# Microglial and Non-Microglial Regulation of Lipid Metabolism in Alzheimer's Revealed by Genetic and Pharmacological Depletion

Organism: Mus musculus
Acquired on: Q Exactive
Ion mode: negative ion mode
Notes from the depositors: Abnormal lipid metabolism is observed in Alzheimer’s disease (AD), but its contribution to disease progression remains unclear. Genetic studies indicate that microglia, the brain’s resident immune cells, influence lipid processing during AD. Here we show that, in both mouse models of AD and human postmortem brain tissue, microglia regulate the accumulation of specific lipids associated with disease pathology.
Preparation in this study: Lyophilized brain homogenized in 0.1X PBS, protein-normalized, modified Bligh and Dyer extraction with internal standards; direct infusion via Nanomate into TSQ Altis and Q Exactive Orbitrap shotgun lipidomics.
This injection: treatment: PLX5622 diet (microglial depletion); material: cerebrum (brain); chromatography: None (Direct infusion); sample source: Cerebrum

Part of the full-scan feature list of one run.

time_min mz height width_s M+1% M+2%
2.02 675.939 1.9e4 6 - -
2.02 771.977 1.8e4 10 - -
2.02 690.942 1.6e4 15 - -
2.02 971.940 1.9e4 7 - -
2.02 728.511 1.9e4 8 - -
2.02 714.497 1.8e4 6 - -
2.02 590.949 1.6e4 7 - -
2.02 836.576 1.4e4 10 - -
2.02 861.942 1.3e4 17 - -
2.03 750.480 2.7e4 22 - -
2.03 584.354 1.8e4 13 - -
2.03 600.530 1.8e4 12 - -
2.03 685.543 1.6e4 21 - -
2.03 725.433 1.6e4 4 124 -
2.03 808.664 1.5e4 5 - -
2.03 908.638 1.3e4 18 - -
2.04 902.637 1.6e4 7 - -
2.04 740.425 1.5e4 4 - -
2.06 678.463 2.0e4 7 - -
2.06 834.567 1.7e4 6 - -
2.07 861.231 1.7e4 15 - -
2.08 812.540 4.1e4 3 - -
2.08 846.526 1.4e4 6 - -
2.09 776.557 2.6e4 5 - -
2.09 785.490 1.5e4 2 - -
2.09 993.925 1.3e4 15 - -
2.10 780.528 2.7e4 8 - -
2.15 629.489 1.5e4 6 - -
2.15 766.513 1.4e4 6 - -
2.16 724.447 3.3e4 7 40 -
2.16 640.263 2.5e4 8 - -
2.16 625.292 1.7e4 7 - -
2.16 959.785 1.6e4 5 - -
2.16 763.349 1.5e4 5 - -
2.16 949.504 1.5e4 11 - -
2.16 898.210 1.5e4 5 67 -
2.16 667.346 1.4e4 7 - -
2.16 972.769 1.4e4 18 - -
2.17 580.279 2.1e4 9 - -
2.17 798.482 1.9e4 22 - -
